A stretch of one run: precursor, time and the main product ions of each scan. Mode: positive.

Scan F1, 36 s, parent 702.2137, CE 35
356.4105,26.2
371.0739,28.3
428.9794,48.6
430.1070,56.0
431.0948,90.5
444.7860,39.3
446.0335,45.1
446.8838,56.1
668.3395,100.0
685.4644,47.0

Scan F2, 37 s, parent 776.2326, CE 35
281.1458,100.0
355.0823,76.2
370.8812,56.7
427.3163,32.5
428.9043,61.5
444.7725,27.8
470.2344,29.4
502.8671,60.3
695.8856,25.0
740.1564,52.0

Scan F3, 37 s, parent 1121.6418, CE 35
765.5587,14.3
879.3525,31.2
880.4640,10.2
912.3419,12.7
964.4917,16.3
1010.6169,60.6
1011.6733,15.2
1077.6581,18.7
1093.7168,100.0
1094.6417,35.2

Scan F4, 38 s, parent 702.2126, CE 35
223.1164,16.0
266.9842,17.7
281.0909,18.2
296.8667,13.4
341.1063,18.2
355.1074,32.5
370.9560,46.4
428.9778,100.0
444.8545,92.4
666.5496,38.5

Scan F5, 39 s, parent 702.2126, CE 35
281.0881,27.6
341.0224,37.7
342.1547,22.6
355.1368,25.3
428.8989,49.5
429.9884,100.0
445.0493,17.4
446.0313,63.4
666.7670,31.8
667.6916,53.4

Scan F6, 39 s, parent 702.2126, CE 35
370.9012,20.5
373.0965,21.6
428.7645,25.5
429.9406,44.0
430.9830,100.0
444.7072,31.9
446.4482,43.5
668.5672,52.0
685.7673,33.7
686.6363,24.2

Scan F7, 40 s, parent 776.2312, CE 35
281.2410,100.0
355.2191,31.8
370.9294,33.4
428.9413,71.3
502.7914,59.3
575.4048,18.1
696.7023,16.3
739.6114,16.9
740.5566,71.8
758.1747,33.9

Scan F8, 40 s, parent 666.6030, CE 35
457.1789,24.3
492.4061,40.4
545.2214,20.8
554.3549,41.1
585.5107,28.3
610.1809,100.0
617.5829,22.5
632.5660,21.2
634.2669,29.2
649.3879,37.9

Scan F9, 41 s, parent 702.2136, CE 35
223.1008,17.5
267.0118,14.5
281.1184,22.9
296.9242,12.8
341.0543,16.2
355.0121,28.5
370.9610,51.6
428.9595,93.9
444.8875,100.0
666.5145,43.9

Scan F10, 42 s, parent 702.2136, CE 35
341.1419,32.3
342.1586,30.2
355.0620,21.7
356.0546,29.4
428.8788,70.8
430.0094,100.0
445.2487,32.7
446.0482,38.5
667.6541,74.8
684.1494,19.9

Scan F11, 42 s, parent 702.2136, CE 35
281.0996,44.6
341.0159,24.8
371.0177,20.0
372.3764,19.8
429.9536,29.2
431.0019,62.7
445.0455,40.6
446.6812,44.4
668.3511,100.0
685.2495,29.7

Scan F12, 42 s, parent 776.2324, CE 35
267.0914,12.7
281.1301,43.8
341.1514,13.9
355.1515,49.4
371.0796,29.2
429.1830,21.9
502.8333,30.0
519.2714,11.0
740.1506,100.0
757.5991,22.7

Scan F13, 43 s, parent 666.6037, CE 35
311.3359,35.5
436.0994,26.0
481.9317,32.8
554.2542,52.7
598.9473,28.1
606.2064,26.5
610.4723,100.0
635.2603,22.8
648.2783,69.5
649.7242,39.9

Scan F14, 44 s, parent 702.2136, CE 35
223.1351,14.3
267.0392,14.1
281.0817,20.5
297.0711,12.4
341.0386,19.0
355.0945,31.7
370.9237,46.3
429.0239,100.0
444.8771,85.7
666.4562,45.2

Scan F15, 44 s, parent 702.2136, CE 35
355.1356,50.2
370.9879,56.5
429.1937,100.0
444.9306,72.7
475.3325,45.6
653.2835,51.7
666.3600,60.5
667.3315,36.1
684.6701,63.0
685.4976,36.8

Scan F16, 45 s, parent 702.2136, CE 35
370.9987,41.3
428.9023,68.4
429.9737,58.6
430.9294,41.1
445.9299,65.8
654.4781,36.6
667.4334,51.3
668.3779,100.0
685.2043,56.2
686.2955,32.4

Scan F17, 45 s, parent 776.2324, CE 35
267.1154,33.6
281.0156,100.0
355.1754,38.8
370.9379,41.9
429.0518,43.2
503.0885,47.3
691.0220,25.1
740.6754,54.7
757.4529,93.5
758.2791,28.8

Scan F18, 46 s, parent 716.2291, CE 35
223.1477,10.2
267.0219,19.5
281.0956,17.9
296.8865,12.7
341.1218,33.1
355.0303,38.6
370.9977,46.6
428.9888,100.0
444.9727,54.5
666.3897,6.9

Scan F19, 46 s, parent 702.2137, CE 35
223.0958,15.2
267.1056,15.0
281.1158,19.2
296.9351,14.5
341.1200,17.3
355.0708,33.1
370.8860,49.3
428.9395,100.0
444.9305,86.8
666.5208,41.9

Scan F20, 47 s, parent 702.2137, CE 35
341.0754,28.4
370.9384,50.7
429.0001,100.0
430.1442,51.2
444.8829,80.0
446.0596,38.9
656.7855,30.3
666.7207,42.6
667.3540,28.2
685.5576,25.7

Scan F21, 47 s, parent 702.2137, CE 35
341.0758,46.0
370.9622,50.3
428.9741,82.9
430.0386,60.2
431.0231,100.0
444.9787,56.4
446.0099,77.8
446.9081,54.1
667.6069,87.5
668.4026,74.1

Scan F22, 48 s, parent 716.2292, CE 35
223.1103,9.3
267.0717,24.0
281.0718,19.6
297.0033,12.9
341.1057,33.0
355.0657,39.1
370.8412,50.1
429.0083,100.0
444.4949,18.9
445.1350,43.8

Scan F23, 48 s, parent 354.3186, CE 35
129.1010,2.4
295.1172,9.7
313.2360,100.0
330.9621,42.3
333.3661,2.4
335.8622,1.8
342.2180,1.2

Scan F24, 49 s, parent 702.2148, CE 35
223.1390,12.9
267.0854,12.0
281.0476,19.4
297.0300,16.2
341.0325,19.9
355.0627,33.0
370.8842,49.6
428.9449,100.0
444.9492,90.2
666.5160,41.3

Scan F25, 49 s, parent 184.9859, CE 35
140.0162,3.9
141.0265,93.0
143.9436,100.0
161.8610,1.8
176.1799,18.2

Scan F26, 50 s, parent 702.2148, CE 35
355.0441,35.1
370.8876,46.5
428.9297,93.7
430.0756,89.6
444.9120,100.0
446.0685,31.0
666.5060,63.2
667.4331,71.0
684.2325,38.8
685.3843,57.1

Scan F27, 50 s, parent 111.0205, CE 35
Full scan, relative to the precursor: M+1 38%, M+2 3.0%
90.5762,100.0
99.4728,26.8

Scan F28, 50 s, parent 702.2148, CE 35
356.0663,35.7
371.0411,36.3
429.0983,74.1
430.0391,97.2
431.0125,100.0
444.7961,87.8
445.8335,87.7
446.9363,80.6
667.4467,53.7
668.2121,51.5

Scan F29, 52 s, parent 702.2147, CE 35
223.1003,11.7
267.0813,11.0
281.0819,17.7
297.0292,10.9
341.0738,17.1
355.0742,27.9
370.9087,41.2
428.9805,100.0
444.8969,82.5
666.5498,38.7

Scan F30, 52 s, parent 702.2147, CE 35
281.1945,35.7
341.1129,29.8
355.0861,29.9
370.9000,56.9
428.8857,100.0
429.8759,67.6
444.9158,89.5
445.9317,46.9
666.6577,29.2
667.5231,83.0

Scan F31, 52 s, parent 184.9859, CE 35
140.1816,4.9
141.0358,96.8
143.9653,100.0
161.9064,1.2
176.1603,36.4

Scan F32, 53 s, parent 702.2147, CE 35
357.0998,34.5
372.8698,39.5
428.9477,47.9
430.0729,55.5
430.9974,72.9
446.0145,42.7
447.0387,51.3
667.3852,34.1
668.5089,100.0
685.3988,54.3

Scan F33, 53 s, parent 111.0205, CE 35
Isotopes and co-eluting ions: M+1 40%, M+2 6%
88.1166,100.0
101.0017,5.9
101.9076,6.5
107.9397,22.3

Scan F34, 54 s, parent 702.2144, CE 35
223.0970,12.6
281.1068,23.3
296.9150,13.1
341.1028,18.0
355.0981,34.2
370.9234,51.3
428.9785,100.0
444.4931,15.6
445.0977,74.8
666.4812,40.6

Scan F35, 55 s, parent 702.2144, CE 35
341.0995,26.2
355.0319,44.0
371.0682,26.8
372.1332,40.1
428.9765,100.0
430.0238,68.2
444.8596,52.1
445.9250,53.6
666.4318,49.2
667.5673,50.0

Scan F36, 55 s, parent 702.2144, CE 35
342.0717,35.1
429.0568,100.0
430.1078,82.8
430.9827,96.2
444.8654,38.8
445.8925,41.3
446.8962,53.5
667.8583,54.8
668.8224,57.6
685.8526,35.2

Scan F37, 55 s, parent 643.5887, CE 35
372.0911,38.6
446.4203,64.5
544.0756,54.9
597.3672,38.0
599.6537,53.0
602.6041,65.9
623.0004,38.3
625.6707,100.0
626.5488,62.6
633.9640,46.2

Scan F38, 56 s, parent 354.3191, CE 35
111.1382,1.6
128.9949,1.8
267.1248,1.5
295.2337,7.1
313.1606,100.0
330.3596,3.9
331.0210,36.3
336.1942,1.5
342.0068,1.0

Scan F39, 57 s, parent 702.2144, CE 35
223.0611,14.9
267.0196,14.0
281.0581,19.3
297.0665,14.2
341.0347,19.2
355.1747,33.1
370.8937,51.2
428.9926,100.0
444.8511,99.5
666.5090,43.9

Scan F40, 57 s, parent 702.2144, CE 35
355.1041,44.3
371.1454,46.9
428.9022,94.5
430.0383,100.0
445.0137,52.6
445.9783,65.6
666.3943,35.1
667.0494,26.3
667.7381,65.1
684.7498,26.1

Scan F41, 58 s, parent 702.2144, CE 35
355.1796,47.8
370.8685,35.9
428.9667,88.3
429.9467,100.0
430.8923,68.0
444.8288,62.7
445.8891,50.8
446.9995,48.4
667.3737,64.9
668.3168,80.6

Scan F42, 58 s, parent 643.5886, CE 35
370.4478,30.5
462.3237,29.4
531.4588,35.7
561.5086,34.3
594.0125,48.7
597.3282,50.5
607.1577,46.2
613.4245,35.0
620.9857,37.6
625.4062,100.0

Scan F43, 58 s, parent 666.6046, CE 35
258.8478,30.1
413.0660,54.1
500.2604,75.9
609.7818,100.0
617.3292,82.1
619.9700,68.6
630.6420,62.5
634.4847,31.7
647.6470,37.9
657.4642,43.9

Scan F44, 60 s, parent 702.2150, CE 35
223.1215,13.8
267.0284,13.4
281.1538,18.0
297.0478,13.3
341.0957,18.9
355.0647,27.9
370.9232,49.0
428.9677,100.0
444.8952,93.5
666.5388,43.5

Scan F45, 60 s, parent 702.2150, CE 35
281.0771,48.7
355.0273,65.6
370.9801,79.0
372.1147,34.9
428.9741,100.0
430.0641,96.7
444.8173,71.1
445.9457,92.4
666.7991,71.0
667.5408,88.2

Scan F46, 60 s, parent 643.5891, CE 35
510.4127,16.6
531.3514,23.8
583.4719,27.2
597.0988,41.0
602.1835,28.9
607.2823,17.7
623.1324,19.7
625.3364,100.0
626.5145,26.1
634.2236,33.0

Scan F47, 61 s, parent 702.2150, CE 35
428.8373,42.5
429.9322,58.3
431.0899,100.0
444.8263,46.6
445.9464,31.0
446.9023,45.9
668.0997,41.0
668.7595,54.2
685.4865,47.3
686.4207,26.6

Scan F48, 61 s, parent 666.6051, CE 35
535.0432,22.5
553.9836,26.4
581.1207,22.8
610.1710,61.6
624.2023,28.7
624.8456,38.0
635.1439,25.1
648.3581,100.0
649.4728,34.3
650.0746,37.6

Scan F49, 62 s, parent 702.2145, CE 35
267.0264,13.6
281.0831,19.7
296.9800,14.4
341.0881,16.7
355.1171,29.9
370.8985,47.1
429.0053,100.0
444.8841,82.0
666.0369,15.5
666.6662,29.1

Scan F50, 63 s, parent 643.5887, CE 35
370.9661,57.5
419.3724,34.4
531.2341,19.7
583.2321,62.2
597.4532,31.2
600.0795,21.4
602.3530,31.0
615.9229,20.1
625.4526,100.0
626.3898,22.9

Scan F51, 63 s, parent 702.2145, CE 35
340.9101,32.5
356.1468,30.5
428.9476,85.2
430.0921,78.5
444.8696,70.5
445.9792,68.0
666.5370,34.9
667.2165,100.0
667.9040,39.9
684.5204,39.7

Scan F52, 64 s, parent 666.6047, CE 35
324.3380,28.6
354.8519,17.9
413.0613,16.5
479.7433,21.0
610.4075,68.9
619.7010,35.0
625.1217,17.1
648.1968,100.0
649.0462,43.8
649.9601,33.0

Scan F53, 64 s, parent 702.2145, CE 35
370.9214,26.2
371.9307,34.8
428.9603,41.5
429.9922,52.0
431.0443,100.0
444.9051,45.2
446.0762,42.6
446.9724,45.2
667.5954,46.2
668.5325,71.8

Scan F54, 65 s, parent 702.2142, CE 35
223.0805,13.0
267.0335,12.7
281.0379,22.3
296.9341,15.3
341.1036,19.7
355.1188,30.6
370.9843,52.4
428.9439,100.0
444.9058,95.2
666.5574,46.1

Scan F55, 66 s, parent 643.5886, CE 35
411.0753,19.3
449.0541,17.2
484.7813,12.4
511.0826,12.1
531.5300,19.5
597.0449,58.2
607.4099,46.6
624.3702,17.2
625.3492,100.0
626.3557,20.2

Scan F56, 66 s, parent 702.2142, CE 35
281.0394,40.8
341.1841,44.3
341.9768,54.3
370.9169,60.3
428.9896,100.0
429.9744,98.8
444.9039,81.2
446.0236,86.9
666.4233,64.3
667.4851,99.5

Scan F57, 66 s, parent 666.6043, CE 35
356.7737,25.6
500.5509,30.9
509.4317,28.4
554.5397,28.3
610.2010,28.0
620.0942,30.8
621.4666,38.9
624.6423,56.2
625.5068,100.0
648.2155,86.6

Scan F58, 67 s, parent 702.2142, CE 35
341.2919,39.1
355.1213,41.4
370.9741,34.4
372.9979,76.2
428.9774,50.9
430.2628,60.0
431.0483,68.7
446.9665,85.7
668.5402,100.0
685.8078,46.4

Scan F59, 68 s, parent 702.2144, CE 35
267.0046,11.7
281.1230,17.8
297.0087,13.5
340.9891,17.6
355.1255,33.4
370.8979,46.0
428.9624,100.0
444.9684,80.6
665.8497,10.2
666.6129,37.0

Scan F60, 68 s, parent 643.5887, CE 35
211.0151,34.3
481.4086,37.8
513.2672,37.7
558.5547,56.0
583.6210,44.2
585.6503,45.9
597.1886,32.2
599.6572,54.7
625.3380,100.0
626.4974,46.9

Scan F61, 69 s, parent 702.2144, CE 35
341.0388,33.3
354.9419,34.0
370.9911,53.2
372.0506,30.2
429.0434,72.9
430.0001,88.5
444.8372,51.9
445.8051,43.9
666.5450,45.3
667.6013,100.0

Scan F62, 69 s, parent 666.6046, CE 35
226.1135,26.0
396.3636,30.2
414.4696,50.4
498.7480,27.6
517.7863,27.3
554.3894,28.0
610.2540,66.0
631.1601,26.2
647.5187,50.1
648.3845,100.0

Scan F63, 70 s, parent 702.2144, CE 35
267.0409,31.3
373.0143,40.6
428.8401,67.0
430.0702,38.6
431.0224,83.3
446.0236,46.9
447.0182,49.4
667.9219,100.0
668.7963,64.2
685.7025,32.3

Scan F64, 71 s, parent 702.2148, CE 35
223.1473,14.1
267.0178,15.3
281.1053,21.9
296.8801,13.6
341.0740,21.0
355.1708,30.7
370.9479,45.9
428.9662,100.0
444.8630,90.7
666.4400,46.9

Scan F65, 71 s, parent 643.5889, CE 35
268.8447,29.8
365.1909,19.8
443.3753,23.3
485.9418,22.9
531.7081,30.9
545.5490,30.0
563.7964,23.4
603.4400,24.7
624.4731,23.1
625.4400,100.0

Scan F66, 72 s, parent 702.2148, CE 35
355.1289,24.4
370.8720,30.6
372.0414,30.6
429.0251,100.0
430.0295,56.8
444.9409,81.4
445.9316,54.9
666.5586,77.4
667.5369,73.9
685.0203,48.6

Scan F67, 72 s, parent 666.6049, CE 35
521.7340,29.1
584.2653,28.6
586.3447,40.3
610.5491,34.6
620.2275,33.9
625.3141,60.7
647.3845,30.3
648.4088,100.0
649.5105,89.3
650.2510,44.2

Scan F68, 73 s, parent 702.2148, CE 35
343.0549,41.0
357.1398,41.7
429.0240,62.5
429.9847,72.1
430.9568,100.0
445.9435,41.9
447.0139,80.9
667.8926,46.3
668.5515,80.6
685.2200,50.7

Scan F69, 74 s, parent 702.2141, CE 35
223.1100,14.0
267.0200,13.4
281.1002,18.7
296.9204,14.6
341.0026,20.0
355.0765,31.2
370.9054,47.6
429.0182,100.0
444.9639,80.2
666.4933,41.5

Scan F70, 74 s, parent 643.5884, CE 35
371.9979,15.6
445.3369,23.8
559.9282,19.6
581.3998,19.3
594.5740,19.9
596.9570,33.0
608.1346,27.8
624.1482,18.0
625.2536,100.0
626.3740,58.5

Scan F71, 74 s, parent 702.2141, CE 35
281.1677,21.6
341.0972,21.9
342.0126,23.7
370.8535,21.9
371.9189,34.6
429.0547,100.0
430.1175,73.9
444.7419,54.0
445.9810,55.5
667.2632,67.7

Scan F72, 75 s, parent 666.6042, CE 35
254.0200,36.6
520.6905,49.2
534.5684,23.6
582.0804,26.1
609.5500,43.9
610.3538,75.3
620.1133,40.1
625.1987,54.2
648.2154,100.0
649.0625,59.2

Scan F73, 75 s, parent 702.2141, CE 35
371.9924,45.4
428.9219,66.5
430.0403,79.8
431.0654,100.0
445.0212,65.6
446.0431,93.0
447.0183,59.1
667.0599,64.9
667.9070,89.5
668.6994,74.9

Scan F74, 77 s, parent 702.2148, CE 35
223.1250,13.8
267.0352,11.5
281.1149,19.0
296.9564,13.4
341.1391,18.7
355.0738,27.5
370.9421,47.3
428.9124,100.0
444.8809,91.1
666.4927,40.9

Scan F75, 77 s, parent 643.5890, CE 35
351.1783,14.4
368.0854,14.1
578.9396,21.9
583.5222,34.6
585.4787,19.2
601.6974,22.4
610.9543,18.2
625.4453,100.0
626.4908,29.7
633.8181,13.7

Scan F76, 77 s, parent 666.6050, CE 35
551.3287,10.3
552.7805,24.0
554.2954,12.1
574.6266,10.9
609.9960,45.3
610.6722,12.7
617.8450,13.3
625.6462,14.3
630.1938,25.0
648.2918,100.0

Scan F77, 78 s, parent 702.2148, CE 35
356.0485,22.5
370.9862,41.0
372.0103,25.5
429.0750,100.0
430.0842,49.0
444.8613,51.2
445.9744,41.9
665.8958,29.2
666.9231,61.4
667.6213,44.4

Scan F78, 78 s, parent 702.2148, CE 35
341.9662,27.3
372.8895,28.3
428.8478,57.8
430.1500,54.9
431.0580,91.1
445.3549,38.5
446.1341,27.8
446.8185,40.0
667.3483,29.2
668.4838,100.0

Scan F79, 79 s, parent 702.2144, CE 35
223.1628,14.3
266.9479,12.4
281.0484,19.5
296.8602,11.2
341.1313,18.2
355.1580,33.2
370.9730,50.3
428.9423,100.0
444.8547,93.7
666.5350,45.4

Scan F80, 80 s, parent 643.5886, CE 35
342.1190,36.3
355.2619,34.1
391.1617,30.4
407.1240,37.5
431.3848,27.0
531.5553,44.9
581.8461,33.0
597.5301,100.0
601.9778,28.7
625.4878,66.6

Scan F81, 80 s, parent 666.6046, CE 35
396.4467,62.5
554.3073,78.0
589.4998,37.2
610.3995,79.2
617.5445,62.9
621.2747,61.5
624.6786,36.1
642.1843,37.2
648.3945,83.9
649.4803,100.0

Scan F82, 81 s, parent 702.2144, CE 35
281.1783,36.7
355.0197,46.0
370.8773,32.0
371.9344,25.7
428.9778,100.0
430.0586,79.2
444.7992,68.6
445.9555,51.5
666.5201,67.1
667.5864,58.2

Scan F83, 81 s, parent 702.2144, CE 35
355.1192,41.9
370.9925,43.3
372.0999,39.4
429.0709,49.9
431.0598,100.0
445.0207,43.1
446.1180,37.2
446.9847,62.9
667.8469,64.8
668.7589,62.3

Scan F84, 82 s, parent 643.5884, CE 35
371.1135,1.6
512.4913,1.7
531.4761,1.7
561.4651,1.6
593.0536,2.0
602.2264,1.6
611.9694,1.3
625.3168,100.0
626.4467,1.5
641.8118,1.6

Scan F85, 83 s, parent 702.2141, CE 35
267.1071,14.3
297.0400,15.4
341.0961,26.6
355.1196,29.7
370.9182,35.7
428.9998,100.0
444.8019,65.5
666.0236,31.3
666.7188,29.6
683.6271,20.4

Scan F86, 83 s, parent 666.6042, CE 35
483.2897,15.5
554.3635,16.1
606.4772,20.3
610.4138,100.0
631.3762,22.8
634.2899,31.0
637.6030,15.7
647.8360,25.9
648.4684,63.0
649.2263,30.0

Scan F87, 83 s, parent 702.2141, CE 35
281.1435,40.4
355.1802,32.7
370.9225,74.8
428.9679,100.0
429.9169,71.6
444.9631,87.9
446.1205,57.9
666.7044,65.0
667.5950,68.8
684.9168,46.6

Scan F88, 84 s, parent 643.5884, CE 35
305.1914,21.4
327.2057,24.1
459.2462,46.7
490.6802,20.1
501.4316,39.8
554.5657,38.6
576.7659,29.7
599.3422,35.8
626.4408,100.0
627.3150,27.9

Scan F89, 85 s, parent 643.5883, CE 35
409.3401,1.3
530.4852,1.7
531.4784,1.3
598.0392,1.8
621.9504,1.6
623.3840,4.6
625.3157,100.0
626.5758,2.1
627.5000,1.3
641.6519,1.9

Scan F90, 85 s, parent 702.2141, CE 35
223.1064,13.7
267.0828,21.7
281.1512,18.3
341.1707,38.1
355.0980,32.0
371.0090,50.6
428.9250,100.0
444.9173,68.9
666.4122,46.3
683.4865,18.9

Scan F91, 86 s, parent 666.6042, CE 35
547.2610,36.6
554.2539,30.0
598.7920,26.2
605.9256,32.7
609.0571,39.3
610.6166,83.3
625.4218,68.0
648.2250,100.0
649.2386,26.5
651.1679,37.2

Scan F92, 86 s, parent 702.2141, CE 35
267.0964,32.5
281.0549,33.3
341.1381,33.8
341.9999,36.8
355.0386,36.4
370.9630,38.9
429.0561,59.0
429.9979,100.0
445.0980,73.7
667.5942,62.1

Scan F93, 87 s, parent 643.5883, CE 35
506.9921,28.9
570.3220,23.6
582.5154,34.2
595.2425,46.7
609.5789,35.2
621.0471,33.3
625.8121,56.6
626.8671,100.0
627.6106,67.0
634.9205,60.5

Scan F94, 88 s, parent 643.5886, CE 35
530.6190,4.0
561.2034,2.1
596.1083,2.6
600.9053,2.2
606.7457,3.0
607.5579,2.7
623.4348,5.1
624.7878,23.7
625.3964,100.0
626.5833,3.3

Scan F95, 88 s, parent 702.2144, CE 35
266.9766,14.2
281.1281,16.5
341.0974,31.0
355.1063,22.7
370.9457,36.7
428.9490,100.0
444.9332,58.4
666.0921,14.6
666.7285,31.6
683.5712,11.3

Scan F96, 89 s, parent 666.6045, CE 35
472.2770,23.7
553.7269,16.8
554.4030,35.8
582.0114,18.5
610.2145,100.0
625.5887,25.3
631.7880,17.2
634.3864,21.3
635.3011,22.4
648.4453,85.7

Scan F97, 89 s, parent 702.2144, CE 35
281.2370,32.0
355.0152,31.8
372.0280,38.0
429.1168,84.4
430.1580,93.9
444.9281,51.5
445.9561,89.0
667.1479,100.0
667.8800,51.1
684.6651,33.7

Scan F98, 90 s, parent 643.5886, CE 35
421.1504,45.0
503.4426,24.5
527.0677,19.0
533.7978,27.6
562.9787,28.3
602.9439,100.0
609.0609,67.9
613.9099,26.9
626.1286,69.8
628.1293,47.7

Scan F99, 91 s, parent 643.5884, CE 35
445.0630,1.4
530.4782,1.3
606.5256,2.1
607.2045,1.6
623.3860,2.6
624.7226,12.3
625.4196,100.0
626.2507,2.6
627.5554,1.4
642.0089,3.1

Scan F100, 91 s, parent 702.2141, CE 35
267.0110,19.5
281.0754,23.7
296.8807,14.0
341.0974,33.6
355.1157,29.6
370.9036,46.5
429.0201,100.0
444.9679,53.6
665.7418,10.2
666.6351,57.5

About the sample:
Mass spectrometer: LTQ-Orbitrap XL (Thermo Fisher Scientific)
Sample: a blank or control run
Data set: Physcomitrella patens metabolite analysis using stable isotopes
